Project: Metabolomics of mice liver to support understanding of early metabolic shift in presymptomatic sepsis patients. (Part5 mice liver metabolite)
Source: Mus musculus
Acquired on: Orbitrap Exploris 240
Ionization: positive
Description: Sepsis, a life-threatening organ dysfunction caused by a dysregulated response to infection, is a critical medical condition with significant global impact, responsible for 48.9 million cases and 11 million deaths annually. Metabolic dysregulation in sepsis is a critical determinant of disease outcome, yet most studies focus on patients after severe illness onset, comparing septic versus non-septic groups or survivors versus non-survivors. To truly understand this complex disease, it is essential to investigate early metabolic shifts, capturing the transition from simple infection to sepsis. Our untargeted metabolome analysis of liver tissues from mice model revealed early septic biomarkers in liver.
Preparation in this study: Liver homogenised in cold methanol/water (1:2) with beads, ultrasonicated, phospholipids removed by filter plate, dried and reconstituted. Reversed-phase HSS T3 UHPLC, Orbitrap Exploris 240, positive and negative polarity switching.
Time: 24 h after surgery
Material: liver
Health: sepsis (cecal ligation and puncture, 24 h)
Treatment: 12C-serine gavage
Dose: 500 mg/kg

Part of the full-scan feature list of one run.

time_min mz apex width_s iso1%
7.10 827.430 4.3e5 3 71
7.10 683.880 4.2e5 3 124
7.10 705.391 3.9e5 3 71
7.10 847.368 3.8e5 3 -
7.10 847.468 3.6e5 3 66
7.10 834.433 3.4e5 3 -
7.10 756.419 3.0e5 4 -
7.10 847.668 2.6e5 3 -
7.10 870.467 2.2e5 3 -
7.10 870.663 2.2e5 3 -
7.10 870.067 2.1e5 3 -
7.10 768.876 2.0e5 3 -
7.10 847.268 2.0e5 3 -
7.10 655.064 1.9e5 3 -
7.10 165.091 1.6e5 11 -
7.11 473.280 9.2e5 3 -
7.11 511.328 9.0e5 3 48
7.11 88.021 7.1e5 3 -
7.11 620.009 7.0e5 3 -
7.11 708.933 6.9e5 3 84
7.11 856.065 6.3e5 3 69
7.11 684.131 4.8e5 3 -
7.11 719.389 4.5e5 5 -
7.11 285.131 3.7e5 3 -
7.11 719.721 2.4e5 3 -
7.11 227.128 2.1e5 4 -
7.11 940.181 1.7e5 3 -
7.11 207.099 1.7e5 3 -
7.12 753.411 7.4e5 3 89
7.12 566.299 7.2e5 3 -
7.12 698.908 4.4e5 3 -
7.12 615.224 2.8e5 3 -
7.12 748.384 2.6e5 3 74
7.12 615.368 2.6e5 3 -
7.12 306.155 2.2e5 6 -
7.12 308.900 1.3e5 30 -
7.13 281.184 9.7e5 4 -
7.13 533.341 7.7e5 3 59
7.13 860.911 6.4e5 3 -
7.13 861.111 5.9e5 3 -
7.13 718.095 5.8e5 3 -
7.13 280.238 5.7e5 3 -
7.13 861.312 5.3e5 3 -
7.13 729.600 2.8e5 3 -
7.13 184.133 2.3e5 3 -
7.14 219.138 8.0e5 3 -
7.14 555.354 7.8e5 3 47
7.14 366.176 6.7e5 3 -
7.14 229.143 5.3e5 4 -
7.14 335.134 4.9e5 3 -
7.14 301.162 4.4e5 3 -
7.14 373.090 4.2e5 3 -
7.14 724.398 3.4e5 7 -
7.14 740.559 3.1e5 3 -
7.14 724.545 2.5e5 3 -
7.14 269.136 2.1e5 5 -
7.14 128.107 2.0e5 7 -
7.14 797.124 1.9e5 4 -
7.15 688.271 9.1e5 4 -
7.15 229.227 8.4e5 3 -
7.15 688.170 7.4e5 3 61
7.15 860.210 5.4e5 3 81
7.15 844.332 4.4e5 3 -
7.15 845.128 4.0e5 4 -
7.15 767.408 3.7e5 3 -
7.15 740.697 2.6e5 3 -
7.15 241.141 2.2e5 3 -
7.15 81.070 2.2e5 5 -
7.15 186.149 1.8e5 3 -
7.16 675.667 1.0e6 3 -
7.16 675.366 9.9e5 3 -
7.16 764.633 9.8e5 3 120
7.16 688.371 8.6e5 4 -
7.16 688.571 8.5e5 3 -
7.16 844.207 7.6e5 3 -
7.16 764.522 7.3e5 3 180
7.16 765.079 7.2e5 5 -
7.16 750.184 7.0e5 3 -
7.16 577.367 6.7e5 3 -
7.16 860.336 6.1e5 3 -
7.16 844.079 5.7e5 3 -
7.16 675.266 5.0e5 3 118
7.16 750.851 4.5e5 3 -
7.16 675.867 4.0e5 3 -
7.16 860.463 3.8e5 3 -
7.16 169.122 2.9e5 8 -
7.16 843.829 2.6e5 3 -
7.16 137.096 1.8e5 9 -
7.16 354.285 1.6e5 184 -
7.16 149.023 1.5e5 9 -
7.18 699.680 9.8e5 3 -
7.18 699.780 8.9e5 3 -
7.18 777.200 8.9e5 3 99
7.18 699.579 7.6e5 3 -
7.18 380.252 6.6e5 3 -
7.18 599.380 4.7e5 3 -
7.18 777.757 4.3e5 3 -
7.18 843.957 4.3e5 4 103
7.18 777.643 4.1e5 5 -
7.18 107.085 4.0e5 7 -
7.18 716.834 3.0e5 4 -
7.18 874.718 3.0e5 4 -
7.18 874.351 2.6e5 3 -
7.18 168.138 1.7e5 3 -
7.19 685.683 9.3e5 3 -
7.19 777.310 8.9e5 4 -
7.19 959.351 8.6e5 3 -
7.19 959.552 8.0e5 4 -
7.19 959.150 7.5e5 3 -
7.19 699.880 7.5e5 4 -
7.19 685.539 7.3e5 3 -
7.19 959.753 7.0e5 3 -
7.19 685.825 7.0e5 3 -
7.19 799.294 6.8e5 3 81
7.19 756.750 4.5e5 2 -
7.19 777.088 4.2e5 3 -
7.19 88.076 3.9e5 188 -
7.19 699.479 3.6e5 3 137
7.19 685.254 3.5e5 3 -
7.19 811.302 2.8e5 4 -
7.19 700.080 2.7e5 5 -
7.19 884.737 2.6e5 3 -
7.19 795.974 2.6e5 5 -
7.19 884.491 2.5e5 3 -
7.20 840.227 9.8e5 3 56
7.20 710.786 9.7e5 4 130
7.20 789.651 9.6e5 3 -
7.20 672.383 8.9e5 4 -
7.20 672.583 8.3e5 3 -
7.20 790.320 7.9e5 3 -
7.20 888.608 7.1e5 3 -
7.20 899.470 6.4e5 3 -
7.20 696.391 6.2e5 3 83
7.20 685.396 5.3e5 3 70
7.20 888.358 5.1e5 3 87
7.20 733.062 4.7e5 3 -
7.20 792.428 4.6e5 3 -
7.20 621.393 4.6e5 3 -
7.20 672.784 4.4e5 3 -
7.20 646.626 4.3e5 3 -
7.20 711.489 4.0e5 5 -
7.20 672.182 4.0e5 3 -
7.20 733.174 3.5e5 3 -
7.20 806.311 3.5e5 3 -
7.20 646.535 3.3e5 3 -
7.20 921.504 3.3e5 4 -
7.20 733.284 2.5e5 3 -
7.20 572.326 2.1e5 3 -
7.20 111.092 2.0e5 72 -
7.20 824.567 1.8e5 5 -
7.20 197.117 1.5e5 3 -
7.21 888.483 8.6e5 4 -
7.21 686.590 8.3e5 3 -
7.21 686.791 6.7e5 3 -
7.21 888.732 5.3e5 3 -
7.21 857.733 5.2e5 3 161
7.21 273.167 4.7e5 5 -
7.21 716.378 4.2e5 4 -
7.21 713.385 3.8e5 3 -
7.21 698.413 3.7e5 3 94
7.21 792.207 3.5e5 3 74
7.21 713.086 3.4e5 5 -
7.21 888.979 2.8e5 4 -
7.21 710.689 2.7e5 5 -
7.21 646.718 2.7e5 3 -
7.21 795.754 2.6e5 4 -
7.21 163.977 2.3e5 150 -
7.21 713.487 2.3e5 3 -
7.21 888.231 2.1e5 3 -
7.21 226.141 1.6e5 4 -
7.22 857.986 8.1e5 3 74
7.22 756.627 6.5e5 5 -
7.22 686.992 4.4e5 3 -
7.22 117.091 2.7e5 7 -
7.22 207.159 2.4e5 5 -
7.22 207.099 2.2e5 3 -
7.22 73.065 2.0e5 6 -
7.23 315.168 7.7e5 3 -
7.23 839.980 6.8e5 5 142
7.23 304.894 1.6e5 19 -
7.24 828.648 9.5e5 3 -
7.24 709.554 6.2e5 3 -
7.24 710.413 6.0e5 3 -
7.24 870.825 5.8e5 3 120
7.24 746.567 5.6e5 3 -
7.24 870.992 5.4e5 4 106
7.24 121.050 5.3e5 2 -
7.24 127.015 4.4e5 3 -
7.24 167.107 3.8e5 15 -
7.24 840.151 3.8e5 3 -
7.24 101.060 3.4e5 7 -
7.24 747.140 3.3e5 3 -
7.24 818.640 2.8e5 3 -
7.24 840.320 2.8e5 3 -
7.24 236.907 1.6e5 23 -
7.24 322.915 1.4e5 33 -
7.24 118.979 1.2e5 4 -
7.25 711.985 8.4e5 3 -
7.25 711.842 8.0e5 3 -
7.25 712.129 7.6e5 3 -
7.25 746.853 6.9e5 3 -
7.25 356.254 6.9e5 3 -
7.25 746.710 6.5e5 4 -
7.25 711.699 5.4e5 3 -
7.25 780.002 4.7e5 3 -
7.25 780.146 3.9e5 5 -
7.25 720.132 3.5e5 3 -
7.25 779.861 3.1e5 8 -
7.25 741.840 2.5e5 3 -
7.25 818.474 2.4e5 3 -
7.25 836.965 2.2e5 4 -
7.26 830.147 9.5e5 4 151
7.26 888.494 3.7e5 3 -
7.26 392.255 2.0e5 3 -
7.27 88.022 9.9e5 3 -
7.27 179.107 8.0e5 4 -
7.27 151.112 7.6e5 3 -
7.27 133.101 5.3e5 3 -
7.27 163.060 4.4e5 3 -
7.27 181.071 4.4e5 3 -
7.27 202.144 4.2e5 3 -
7.27 223.130 3.9e5 3 -
7.27 93.070 3.6e5 3 -
7.27 761.567 2.5e5 3 -
7.27 909.835 2.4e5 3 -
7.27 164.984 1.9e5 33 -
7.27 371.241 1.4e5 3 -
7.29 225.043 8.4e5 3 -
7.29 189.112 6.8e5 3 -
7.29 171.102 5.5e5 3 -
7.29 183.102 4.3e5 5 -
7.29 185.117 2.4e5 19 -
7.32 155.107 9.9e5 6 -
7.33 195.099 5.5e5 3 -
7.33 109.101 3.7e5 12 -
7.36 903.960 6.7e5 3 -
7.36 203.086 6.1e5 15 -
7.37 734.842 8.6e5 3 -
7.37 843.733 6.4e5 6 -
7.37 734.405 6.1e5 3 -
7.37 758.794 5.0e5 4 -
7.38 783.299 9.0e5 3 193
7.41 788.680 8.3e5 7 -
7.42 804.686 9.4e5 3 -
7.42 919.786 8.6e5 3 -
7.43 195.123 4.7e5 3 -
7.44 893.727 7.3e5 6 -
7.45 746.163 8.1e5 5 -
7.47 964.249 8.0e5 3 -
7.53 155.107 5.9e5 5 -
7.54 778.937 3.0e5 4 -
7.57 236.072 8.8e5 3 -
7.57 158.027 8.4e5 3 -
7.57 151.112 3.8e5 6 -
7.58 268.188 7.3e5 3 -
7.58 236.162 5.9e5 3 -
7.58 197.152 5.7e5 3 -
7.58 83.086 3.7e5 5 -
7.61 207.138 5.8e5 3 -
7.62 238.179 4.0e5 5 -
7.62 185.117 3.5e5 7 -
7.62 823.213 3.4e5 5 -
7.63 181.122 9.9e5 3 -
7.64 505.317 7.6e5 3 -
7.66 186.149 5.6e5 3 -
7.66 205.122 5.3e5 3 -
7.66 271.190 2.4e5 4 -
7.67 337.116 8.2e5 3 -
7.67 315.134 7.5e5 3 -
7.67 201.149 3.2e5 5 -
7.68 163.075 8.3e5 3 -
7.68 384.296 6.2e5 4 -
7.68 367.269 4.5e5 3 -
7.68 169.122 2.8e5 18 -
7.69 90.977 4.0e5 76 -
7.71 331.248 3.6e5 12 -
7.71 353.266 2.6e5 5 -
7.73 200.164 5.4e5 3 -
7.73 273.110 4.8e5 3 -
7.74 123.117 2.5e5 20 -
7.75 95.085 5.2e5 7 -
7.75 199.180 3.7e5 4 -
7.76 227.212 9.8e5 3 -
7.76 249.149 8.5e5 4 -
7.76 235.133 6.7e5 7 -
7.76 246.222 5.1e5 3 -
7.76 97.101 3.7e5 3 -
7.78 255.158 5.6e5 8 -
7.78 762.907 3.8e5 3 -
7.78 179.064 2.0e5 4 -
7.79 241.177 6.1e5 3 -
7.79 195.138 3.1e5 10 -
7.79 217.143 2.8e5 4 -
7.79 325.143 1.9e5 5 -
7.80 346.222 8.0e5 3 -
7.80 123.080 2.1e5 24 -
7.80 231.159 1.9e5 5 -
7.82 219.138 4.2e5 5 -
7.83 215.164 3.9e5 5 -
7.84 240.196 5.3e5 3 -
7.84 201.149 3.6e5 3 -
7.84 183.138 3.2e5 7 -
7.85 170.154 8.5e5 3 -
7.85 237.157 7.8e5 3 -
7.85 308.170 6.3e5 4 -
7.85 237.146 5.1e5 3 -
7.85 100.076 2.8e5 7 -
7.85 442.337 1.8e5 3 -
7.86 102.091 2.9e5 4 -
7.86 185.154 2.5e5 5 -
7.87 281.174 2.1e5 7 -
7.87 186.149 1.5e5 5 -
7.88 534.255 9.8e5 3 -
7.88 254.994 6.3e5 3 -
7.88 350.987 5.9e5 3 -
7.88 348.990 5.7e5 3 -
7.88 176.989 5.6e5 3 -
7.88 98.984 4.7e5 3 -
7.88 226.951 2.2e5 59 -
7.89 244.206 4.3e5 3 -
7.91 308.185 3.6e5 3 -
7.91 223.116 1.9e5 3 -
7.93 202.180 8.2e5 3 -
7.93 197.154 3.0e5 17 -
7.93 210.185 2.1e5 3 -
7.94 242.212 5.0e5 3 -
7.94 266.139 3.6e5 3 -
7.94 221.154 1.5e5 5 -
7.95 620.292 9.1e5 3 -
7.95 181.159 1.5e5 6 -
7.95 173.078 1.4e5 5 -
7.96 313.274 1.3e5 11 -
7.96 172.153 1.2e5 7 -
7.97 97.101 5.3e5 3 -
7.97 396.274 3.6e5 3 -
7.97 179.107 3.3e5 3 -
7.97 277.179 3.0e5 4 -
7.97 85.065 1.5e5 7 -
7.98 309.204 5.0e5 5 -
7.98 177.127 3.7e5 5 -
7.98 187.148 3.3e5 3 -
7.98 427.317 3.2e5 3 -
7.98 205.159 2.3e5 6 -
7.98 153.091 1.5e5 8 -
7.98 267.925 1.3e5 5 -
7.99 249.185 6.0e5 9 -
8.00 213.149 2.9e5 8 -
8.00 269.174 1.8e5 22 -
8.00 382.296 1.6e5 3 -
8.00 169.122 1.4e5 51 -
8.00 301.141 1.3e5 8 -
8.00 115.075 1.2e5 7 -
8.01 228.269 7.9e5 3 -
8.01 285.206 2.9e5 5 -
8.01 534.291 2.7e5 3 -
8.01 339.214 2.7e5 3 -
8.01 267.195 2.6e5 16 -
8.01 307.188 2.4e5 4 -
8.01 213.185 2.1e5 14 -
8.02 295.190 4.8e5 3 -
8.02 318.281 3.8e5 3 -
8.02 181.122 3.2e5 5 -
8.02 297.242 2.6e5 3 -
8.02 283.175 1.6e5 46 -
8.02 169.086 1.6e5 84 -
8.02 71.086 1.4e5 26 -
8.02 313.077 1.3e5 3 -
8.03 376.298 7.3e5 18 -
8.03 198.185 3.4e5 4 -
8.03 369.384 3.0e5 18 -
8.03 299.062 2.9e5 9 -
8.03 279.232 2.0e5 6 -
8.05 287.233 2.0e5 3 -
8.05 203.081 1.2e5 14 -
8.06 288.290 9.9e5 7 -
8.06 384.275 3.2e5 5 -
8.06 123.092 1.4e5 7 -
8.07 227.201 6.5e5 4 -
8.07 460.270 3.7e5 3 -
8.07 319.175 3.6e5 3 -
8.07 223.169 3.2e5 12 -
8.07 488.301 2.4e5 3 -
8.07 217.106 1.9e5 32 -
8.07 304.175 1.5e5 78 -
8.07 130.086 1.2e5 17 -
8.07 128.071 1.1e5 15 -
8.08 446.254 8.1e5 3 -
8.08 119.086 7.8e5 3 -
8.08 437.194 7.2e5 3 -
8.08 173.154 4.0e5 4 -
8.08 281.138 3.8e5 3 -
8.08 184.170 3.5e5 4 -
8.08 453.168 2.9e5 3 -
8.08 251.173 2.8e5 3 -
8.08 548.322 2.4e5 3 -
8.08 115.112 2.4e5 3 -
8.08 359.316 2.2e5 60 -
8.08 183.174 1.7e5 20 -
8.08 215.164 1.6e5 3 -
8.09 219.138 6.1e5 4 -
